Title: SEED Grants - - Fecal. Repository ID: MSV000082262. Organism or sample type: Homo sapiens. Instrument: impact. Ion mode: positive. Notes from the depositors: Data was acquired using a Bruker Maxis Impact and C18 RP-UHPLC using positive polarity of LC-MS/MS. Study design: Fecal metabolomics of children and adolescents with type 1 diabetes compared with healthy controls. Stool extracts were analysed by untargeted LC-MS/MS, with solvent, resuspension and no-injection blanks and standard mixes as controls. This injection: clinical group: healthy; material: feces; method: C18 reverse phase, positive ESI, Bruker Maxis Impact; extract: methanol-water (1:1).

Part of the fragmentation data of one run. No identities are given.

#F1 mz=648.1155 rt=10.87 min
m/z 337.108, 119; 338.111, 16; 389.254, 6; 438.297, 6; 447.300, 7; 628.768, 95; 629.103, 83; 629.437, 54; 629.769, 19; 648.116, 999.

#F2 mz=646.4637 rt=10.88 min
m/z 317.178, 114; 337.108, 999; 389.253, 109; 409.273, 127; 438.298, 80; 467.311, 85; 496.336, 77; 563.387, 112; 621.427, 83; 628.766, 791; 629.102, 506; 629.441, 174; 643.447, 206; 643.505, 81; 643.785, 139; 644.109, 106; 644.453, 88; 644.613, 90.

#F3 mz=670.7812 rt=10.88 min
m/z 226.953, 30; 265.965, 22; 385.240, 26; 628.767, 51; 629.102, 78; 629.433, 41; 647.445, 116; 647.782, 96; 648.116, 822; 648.450, 999; 648.785, 571; 649.117, 282; 649.451, 128; 649.780, 30; 667.801, 25; 668.484, 33.

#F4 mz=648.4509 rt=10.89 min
m/z 337.108, 81; 338.112, 12; 389.258, 6; 409.270, 6; 438.292, 5; 447.298, 6; 505.338, 5; 563.383, 6; 621.427, 6; 628.769, 37; 629.103, 38; 629.440, 19; 629.772, 8; 648.450, 999.

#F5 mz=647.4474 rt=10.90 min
m/z 337.109, 612; 338.111, 62; 380.252, 42; 389.254, 61; 409.274, 62; 438.293, 58; 447.299, 62; 467.313, 56; 496.335, 39; 505.342, 64; 563.384, 37; 621.425, 55; 628.768, 261; 629.103, 235; 629.438, 106; 644.111, 41; 645.511, 38; 647.444, 999.

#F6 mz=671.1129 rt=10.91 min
m/z 628.770, 27; 629.101, 21; 647.444, 69; 647.776, 60; 648.116, 967; 648.450, 999; 648.785, 739; 649.119, 319; 649.452, 108; 649.788, 44; 668.483, 20.

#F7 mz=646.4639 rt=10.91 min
m/z 317.175, 147; 337.108, 999; 389.255, 217; 409.270, 179; 438.293, 178; 447.298, 261; 467.314, 155; 467.817, 131; 496.338, 128; 505.338, 194; 563.381, 177; 621.427, 204; 628.769, 383; 629.104, 330; 643.447, 191; 643.496, 159; 643.784, 222; 644.113, 144.

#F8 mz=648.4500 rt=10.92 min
m/z 337.108, 48; 338.111, 7; 447.298, 6; 621.426, 5; 628.766, 12; 629.103, 10; 629.434, 6; 648.450, 999.

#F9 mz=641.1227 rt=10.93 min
m/z 117.092, 147; 175.134, 135; 380.248, 223; 389.255, 260; 409.272, 387; 438.293, 345; 438.793, 139; 447.299, 290; 467.313, 314; 467.815, 148; 496.339, 168; 496.838, 135; 505.341, 199; 525.356, 159; 638.100, 839; 638.437, 999; 638.769, 553; 639.103, 302.

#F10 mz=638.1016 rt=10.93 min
m/z 117.091, 155; 158.965, 277; 226.954, 668; 313.203, 152; 351.228, 222; 371.243, 187; 380.251, 325; 389.255, 227; 409.271, 429; 438.295, 363; 438.796, 234; 447.296, 323; 467.314, 306; 467.820, 200; 496.336, 331; 505.336, 169; 525.354, 150; 638.102, 999.

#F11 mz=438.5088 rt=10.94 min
m/z 129.987, 24; 435.271, 24; 436.270, 31; 436.399, 323; 438.508, 999.

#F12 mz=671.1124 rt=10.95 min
m/z 647.443, 42; 647.777, 35; 648.116, 863; 648.451, 999; 648.785, 663; 649.118, 317; 649.454, 100; 649.783, 27.

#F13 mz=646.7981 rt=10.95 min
m/z 337.107, 999; 351.229, 141; 380.251, 205; 389.255, 225; 409.269, 216; 438.291, 247; 447.296, 275; 467.315, 194; 467.815, 135; 496.333, 137; 505.340, 219; 563.383, 199; 621.421, 164; 622.432, 111; 643.496, 121; 643.776, 155; 644.112, 138.

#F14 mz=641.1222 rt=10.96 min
m/z 351.228, 233; 380.251, 375; 389.256, 433; 409.272, 592; 409.770, 203; 438.293, 624; 438.796, 302; 447.298, 477; 467.313, 428; 467.815, 253; 496.334, 355; 496.839, 206; 505.338, 272; 638.099, 959; 638.436, 999; 638.771, 539; 639.101, 222; 639.444, 204.

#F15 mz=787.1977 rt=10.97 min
m/z 226.953, 25; 445.233, 24; 648.114, 24; 648.452, 22; 764.202, 800; 764.536, 999; 764.871, 625; 765.205, 278; 765.539, 163; 765.877, 79; 783.543, 44; 783.880, 62; 784.220, 34; 784.551, 35; 784.869, 33; 785.203, 36; 785.559, 70; 785.617, 36.

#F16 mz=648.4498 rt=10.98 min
m/z 337.107, 19; 648.450, 999.

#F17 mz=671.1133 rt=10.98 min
m/z 647.445, 27; 647.779, 26; 648.115, 929; 648.450, 999; 648.784, 707; 649.119, 314; 649.454, 124; 649.787, 34.

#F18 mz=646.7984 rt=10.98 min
m/z 117.092, 178; 331.209, 163; 337.106, 999; 380.249, 216; 389.253, 301; 409.273, 368; 438.291, 314; 447.295, 430; 467.314, 336; 467.818, 158; 496.336, 268; 496.838, 158; 505.338, 381; 525.357, 213; 563.382, 354; 621.425, 433; 643.448, 187; 643.777, 159.

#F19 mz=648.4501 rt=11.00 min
m/z 337.108, 16; 447.298, 5; 648.450, 999.

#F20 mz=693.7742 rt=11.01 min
m/z 158.965, 44; 216.925, 47; 226.953, 105; 648.116, 993; 648.451, 999; 648.786, 594; 649.117, 254; 649.451, 94; 649.787, 27; 667.460, 28; 667.792, 36; 690.565, 42; 690.807, 45; 691.130, 24; 691.470, 383; 691.549, 27; 691.807, 429; 692.140, 403.

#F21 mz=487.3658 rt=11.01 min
m/z 90.977, 112; 129.988, 23; 158.965, 72; 216.923, 27; 217.084, 33; 226.951, 69; 261.109, 23; 485.304, 18; 485.349, 64; 487.366, 999.

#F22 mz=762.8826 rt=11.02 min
m/z 216.924, 369; 226.954, 917; 380.253, 415; 409.270, 555; 438.294, 774; 438.800, 368; 447.300, 410; 467.314, 613; 496.336, 845; 496.837, 391; 525.356, 594; 554.381, 583; 583.397, 381; 621.422, 350; 648.120, 566; 648.452, 999; 737.515, 486; 759.536, 387.

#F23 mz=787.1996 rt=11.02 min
m/z 226.953, 34; 445.237, 24; 648.114, 24; 648.446, 29; 764.202, 893; 764.536, 999; 764.871, 652; 765.204, 320; 765.538, 182; 765.877, 55; 783.549, 77; 783.885, 113; 784.215, 45; 784.556, 49; 784.874, 45; 785.203, 48; 785.558, 133; 785.618, 45.

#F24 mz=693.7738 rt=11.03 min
m/z 158.965, 50; 216.922, 40; 218.923, 37; 226.954, 90; 648.115, 915; 648.451, 999; 648.785, 624; 649.122, 359; 649.451, 71; 649.794, 29; 667.796, 52; 668.137, 43; 668.464, 29; 690.802, 46; 691.140, 39; 691.470, 483; 691.802, 515; 692.141, 409.

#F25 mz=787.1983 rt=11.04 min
m/z 226.954, 28; 648.118, 28; 648.449, 35; 648.791, 23; 764.202, 881; 764.419, 23; 764.536, 999; 764.871, 706; 765.206, 367; 765.536, 191; 765.868, 44; 783.546, 117; 783.882, 123; 784.216, 79; 784.545, 47; 784.877, 44; 785.208, 48; 785.555, 192.

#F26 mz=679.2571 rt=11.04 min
m/z 226.953, 41; 337.108, 514; 338.113, 111; 365.139, 999; 366.143, 233; 367.151, 28; 648.114, 148; 648.451, 177; 648.786, 101; 649.120, 47; 677.473, 69.

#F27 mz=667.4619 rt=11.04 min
m/z 648.116, 958; 648.450, 999; 648.785, 574; 649.119, 227; 649.454, 62; 664.478, 22; 667.463, 135.

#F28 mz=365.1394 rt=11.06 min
m/z 90.977, 262; 105.035, 20; 158.964, 197; 161.017, 15; 226.952, 88; 243.100, 59; 363.184, 17; 363.222, 21; 365.140, 999.

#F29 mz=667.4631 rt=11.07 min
m/z 226.953, 20; 648.115, 999; 648.361, 28; 648.450, 974; 648.785, 518; 649.119, 238; 649.453, 51; 664.476, 34; 667.462, 418.

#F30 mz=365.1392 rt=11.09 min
m/z 90.977, 285; 105.035, 19; 158.965, 160; 161.022, 26; 226.954, 63; 243.101, 35; 349.206, 12; 363.182, 13; 363.216, 36; 363.244, 22; 365.140, 999.

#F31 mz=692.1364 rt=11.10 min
m/z 158.964, 43; 216.922, 72; 226.953, 163; 648.116, 999; 648.450, 981; 648.785, 441; 649.120, 166; 649.456, 69; 666.790, 140; 667.126, 149; 667.462, 737; 667.798, 734; 668.130, 475; 668.465, 192; 668.798, 91; 689.535, 47; 690.485, 42; 692.140, 511.

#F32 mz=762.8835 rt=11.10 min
m/z 226.954, 939; 380.251, 499; 409.275, 573; 438.295, 767; 447.297, 469; 467.315, 718; 467.813, 659; 496.338, 699; 496.835, 705; 525.359, 479; 525.863, 477; 554.381, 544; 648.111, 843; 648.449, 912; 737.513, 702; 759.195, 677; 759.541, 999; 760.535, 500.

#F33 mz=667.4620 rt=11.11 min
m/z 226.954, 19; 648.116, 582; 648.450, 544; 648.784, 310; 649.119, 122; 649.451, 33; 664.479, 30; 665.470, 12; 667.463, 999.

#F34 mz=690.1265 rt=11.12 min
m/z 158.966, 47; 216.926, 90; 226.954, 145; 648.113, 489; 648.448, 471; 648.783, 344; 649.121, 115; 649.453, 85; 666.793, 202; 667.130, 158; 667.462, 887; 667.797, 999; 668.130, 632; 668.471, 381; 668.808, 141; 669.140, 37; 686.531, 39; 687.521, 64.

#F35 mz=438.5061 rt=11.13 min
m/z 436.280, 61; 436.398, 300; 436.458, 49; 438.506, 999.

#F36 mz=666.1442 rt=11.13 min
m/z 158.965, 23; 226.954, 57; 447.296, 21; 467.327, 20; 648.116, 999; 648.450, 970; 648.784, 356; 649.118, 84; 649.447, 20; 662.790, 48; 663.121, 89; 663.467, 267; 663.791, 35; 664.472, 109.

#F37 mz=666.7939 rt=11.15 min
m/z 226.953, 77; 389.255, 34; 409.272, 31; 438.291, 36; 447.297, 48; 467.317, 27; 505.339, 48; 621.424, 46; 648.115, 933; 648.451, 999; 648.785, 443; 649.119, 136; 649.447, 37; 663.123, 43; 663.466, 219; 663.795, 30; 664.477, 82; 666.791, 892.

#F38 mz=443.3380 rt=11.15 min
m/z 129.988, 29; 158.964, 17; 179.070, 49; 234.088, 17; 259.036, 47; 315.098, 39; 333.107, 31; 337.101, 15; 343.179, 22; 371.168, 17; 389.169, 87; 440.509, 37; 441.321, 45; 443.337, 999.

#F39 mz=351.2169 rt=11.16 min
m/z 217.084, 56; 333.204, 73; 349.199, 316; 351.217, 999.

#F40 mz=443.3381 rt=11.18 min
m/z 129.989, 25; 175.037, 16; 177.032, 20; 179.068, 27; 233.085, 15; 259.040, 53; 315.102, 51; 333.114, 43; 334.113, 16; 337.106, 26; 343.169, 25; 371.158, 17; 389.170, 78; 390.176, 19; 440.511, 23; 441.328, 29; 443.338, 999.

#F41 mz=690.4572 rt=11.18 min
m/z 226.953, 26; 648.117, 50; 648.448, 45; 648.781, 24; 666.794, 80; 667.125, 84; 667.463, 957; 667.797, 999; 668.132, 615; 668.465, 321; 668.798, 147; 669.133, 31.

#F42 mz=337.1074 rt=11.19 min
m/z 135.001, 18; 267.161, 50; 335.184, 153; 337.108, 999.

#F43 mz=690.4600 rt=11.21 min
m/z 648.449, 25; 666.790, 50; 667.125, 61; 667.462, 969; 667.797, 999; 668.130, 640; 668.465, 313; 668.800, 104; 669.133, 36.

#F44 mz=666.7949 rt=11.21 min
m/z 380.247, 59; 389.254, 74; 409.268, 103; 438.293, 70; 447.297, 108; 467.314, 103; 496.333, 67; 505.337, 85; 525.356, 62; 563.381, 96; 621.426, 96; 648.115, 291; 648.448, 273; 648.785, 129; 649.122, 56; 663.468, 199; 664.475, 98; 666.790, 999.

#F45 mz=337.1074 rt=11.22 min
m/z 135.003, 26; 267.156, 48; 335.186, 203; 337.108, 999.

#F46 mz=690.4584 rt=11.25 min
m/z 666.793, 20; 667.125, 25; 667.463, 959; 667.797, 999; 668.131, 675; 668.467, 317; 668.799, 131; 669.134, 42.

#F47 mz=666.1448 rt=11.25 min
m/z 380.252, 328; 389.253, 417; 409.270, 434; 438.291, 513; 438.792, 219; 447.296, 459; 467.312, 445; 496.333, 329; 505.341, 413; 563.384, 340; 621.423, 373; 648.111, 330; 648.447, 320; 662.575, 225; 662.790, 319; 663.125, 335; 663.467, 999; 664.476, 281.

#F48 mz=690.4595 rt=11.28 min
m/z 667.462, 967; 667.797, 999; 668.131, 658; 668.467, 306; 668.799, 118; 669.136, 29.

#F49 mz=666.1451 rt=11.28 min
m/z 351.226, 287; 380.248, 411; 389.252, 580; 409.270, 637; 438.294, 601; 438.793, 308; 447.296, 670; 467.314, 493; 467.815, 372; 496.333, 399; 505.337, 438; 525.355, 285; 563.381, 439; 621.424, 647; 662.927, 296; 663.124, 325; 663.472, 999; 664.473, 524.

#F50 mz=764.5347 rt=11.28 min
m/z 216.925, 5; 226.954, 18; 380.252, 7; 409.266, 5; 447.294, 6; 467.314, 6; 467.817, 5; 496.339, 10; 554.377, 5; 667.462, 16; 668.136, 12; 701.519, 23; 760.865, 6; 761.549, 6; 764.536, 999.

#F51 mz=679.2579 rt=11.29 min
m/z 226.953, 24; 337.108, 429; 338.112, 79; 365.138, 999; 366.143, 195; 367.147, 21; 607.401, 22; 663.456, 20; 676.499, 28; 676.795, 53; 677.129, 86; 677.464, 81.

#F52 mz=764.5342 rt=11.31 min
m/z 101.072, 29; 226.953, 11; 380.250, 7; 380.750, 8; 409.267, 8; 438.291, 11; 467.314, 8; 496.337, 6; 496.839, 6; 525.360, 6; 667.463, 16; 667.804, 16; 668.131, 11; 679.460, 6; 701.509, 26; 760.839, 7; 761.189, 7; 764.534, 999.

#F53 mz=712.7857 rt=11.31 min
m/z 667.461, 903; 667.797, 999; 668.131, 751; 668.465, 381; 668.801, 139; 669.135, 41; 686.478, 42; 686.808, 47; 687.142, 70; 709.487, 38; 709.748, 47; 710.007, 41; 710.157, 29; 710.247, 35; 710.484, 36; 710.758, 40; 710.818, 317; 711.152, 401.

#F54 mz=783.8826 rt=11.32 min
m/z 226.952, 11; 380.256, 12; 438.294, 13; 667.465, 47; 667.795, 40; 668.129, 31; 668.461, 18; 679.470, 10; 701.513, 10; 760.197, 16; 764.202, 249; 764.427, 14; 764.535, 288; 764.868, 197; 765.202, 89; 765.537, 33; 782.312, 12; 783.882, 999.

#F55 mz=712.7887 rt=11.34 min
m/z 667.461, 999; 667.796, 993; 668.130, 695; 668.467, 339; 668.798, 123; 669.132, 45; 686.463, 31; 686.812, 118; 687.141, 159; 687.483, 52; 687.811, 37; 694.985, 22; 709.495, 83; 709.747, 39; 709.993, 54; 710.490, 51; 710.816, 337; 711.150, 401.

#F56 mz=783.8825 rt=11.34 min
m/z 123.091, 9; 226.955, 10; 467.312, 12; 554.378, 11; 667.463, 30; 667.791, 34; 668.125, 22; 668.466, 11; 701.521, 12; 760.185, 15; 764.198, 151; 764.536, 211; 764.870, 101; 765.204, 43; 765.539, 18; 765.864, 10; 782.291, 15; 783.882, 999.

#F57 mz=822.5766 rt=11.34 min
m/z 226.952, 20; 467.314, 11; 467.816, 10; 496.329, 12; 525.354, 11; 667.456, 15; 667.795, 40; 668.131, 10; 685.440, 44; 686.442, 14; 764.196, 28; 764.536, 41; 764.870, 29; 765.201, 12; 783.551, 9; 784.208, 10; 820.558, 10; 822.578, 999.

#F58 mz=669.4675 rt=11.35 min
m/z 667.461, 875; 667.795, 999.

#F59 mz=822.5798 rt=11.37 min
m/z 226.954, 16; 380.249, 8; 409.270, 13; 438.284, 12; 447.299, 8; 467.311, 12; 554.375, 11; 667.461, 28; 667.796, 22; 668.134, 14; 685.442, 54; 686.441, 25; 764.198, 21; 764.537, 21; 764.882, 27; 765.200, 19; 783.885, 10; 822.577, 999.

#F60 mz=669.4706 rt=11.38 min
m/z 667.461, 865; 667.795, 999.

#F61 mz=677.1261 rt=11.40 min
m/z 158.965, 27; 226.952, 84; 265.962, 43; 337.107, 522; 338.111, 91; 365.138, 999; 366.142, 188; 367.146, 25; 409.273, 31; 438.791, 25; 495.269, 88; 551.332, 105; 552.342, 24; 607.399, 80; 608.402, 38; 663.464, 53; 675.495, 27; 677.127, 518.

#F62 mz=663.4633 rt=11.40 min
m/z 351.229, 334; 380.249, 580; 389.254, 593; 409.270, 795; 409.770, 363; 438.290, 999; 438.794, 385; 447.296, 781; 467.313, 740; 467.813, 491; 496.333, 624; 496.834, 317; 505.338, 473; 525.353, 441; 525.859, 352; 563.379, 380; 621.422, 363; 663.469, 684.

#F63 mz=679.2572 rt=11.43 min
m/z 226.950, 23; 337.107, 476; 338.112, 147; 365.138, 999; 366.141, 262; 367.143, 42; 371.246, 20; 438.290, 40; 467.311, 32; 496.333, 33; 661.794, 21; 676.794, 393; 677.125, 361; 677.462, 290.

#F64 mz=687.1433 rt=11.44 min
m/z 667.461, 356; 667.796, 360; 668.130, 211; 668.464, 87; 668.800, 30; 669.127, 10; 685.439, 110; 687.143, 999.

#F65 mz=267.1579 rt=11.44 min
m/z 85.999, 29; 129.989, 61; 249.146, 183; 250.154, 60; 265.142, 134; 267.158, 999.

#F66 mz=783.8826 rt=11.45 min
m/z 226.954, 18; 409.267, 9; 438.292, 6; 467.311, 9; 496.332, 8; 496.830, 8; 525.354, 6; 554.375, 7; 667.462, 8; 667.802, 9; 737.502, 6; 760.525, 7; 764.198, 30; 764.538, 38; 764.865, 18; 765.201, 11; 765.531, 7; 783.882, 999.

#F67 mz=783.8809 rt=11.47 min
m/z 226.953, 10; 380.250, 5; 438.291, 8; 447.292, 6; 467.314, 9; 496.333, 7; 525.357, 8; 554.373, 8; 668.130, 5; 764.199, 27; 764.534, 20; 764.868, 15; 765.197, 8; 765.528, 8; 780.524, 8; 782.042, 5; 783.881, 999.

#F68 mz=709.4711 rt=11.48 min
m/z 226.953, 21; 365.137, 481; 366.142, 104; 667.460, 100; 667.796, 89; 668.133, 58; 668.468, 28; 686.138, 65; 686.473, 98; 686.808, 879; 687.144, 999; 687.479, 762; 687.812, 385; 688.147, 148; 688.478, 45; 707.495, 122.

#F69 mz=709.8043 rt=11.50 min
m/z 365.138, 310; 366.141, 67; 667.461, 54; 667.792, 67; 668.134, 43; 686.139, 67; 686.472, 64; 686.808, 987; 687.143, 999; 687.477, 716; 687.812, 352; 688.144, 162; 688.479, 42; 707.496, 85.

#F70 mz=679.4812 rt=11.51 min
m/z 117.091, 38; 337.107, 486; 338.111, 86; 365.138, 999; 366.141, 246; 380.248, 44; 389.254, 39; 409.271, 99; 438.293, 96; 438.795, 51; 447.296, 54; 467.309, 65; 496.333, 59; 525.355, 41; 676.792, 187; 677.128, 203; 677.463, 172; 677.794, 76.

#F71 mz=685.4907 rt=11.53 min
m/z 380.247, 196; 389.252, 206; 409.266, 243; 438.290, 298; 447.294, 286; 467.311, 266; 496.332, 231; 505.336, 189; 525.354, 180; 563.376, 191; 621.421, 231; 667.460, 891; 667.795, 999; 668.131, 343; 679.464, 258; 682.138, 260; 682.208, 189; 682.468, 472.

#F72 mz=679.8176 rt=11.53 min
m/z 337.107, 495; 338.110, 88; 351.229, 41; 365.138, 999; 366.140, 224; 380.247, 61; 389.255, 73; 409.268, 80; 438.292, 94; 438.794, 47; 447.295, 73; 467.313, 72; 496.329, 82; 496.830, 51; 676.791, 108; 677.129, 131; 677.462, 134; 677.795, 57.

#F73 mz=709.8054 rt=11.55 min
m/z 365.139, 146; 366.142, 38; 686.466, 23; 686.808, 959; 687.143, 999; 687.477, 684; 687.811, 335; 688.148, 122; 688.481, 57; 707.494, 40.

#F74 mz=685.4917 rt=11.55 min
m/z 380.247, 432; 389.255, 383; 409.269, 404; 438.291, 559; 438.791, 265; 447.297, 330; 467.312, 513; 496.334, 352; 496.833, 312; 505.333, 428; 525.356, 259; 621.422, 434; 667.459, 999; 667.795, 756; 668.131, 360; 679.462, 560; 682.465, 505; 682.804, 358.
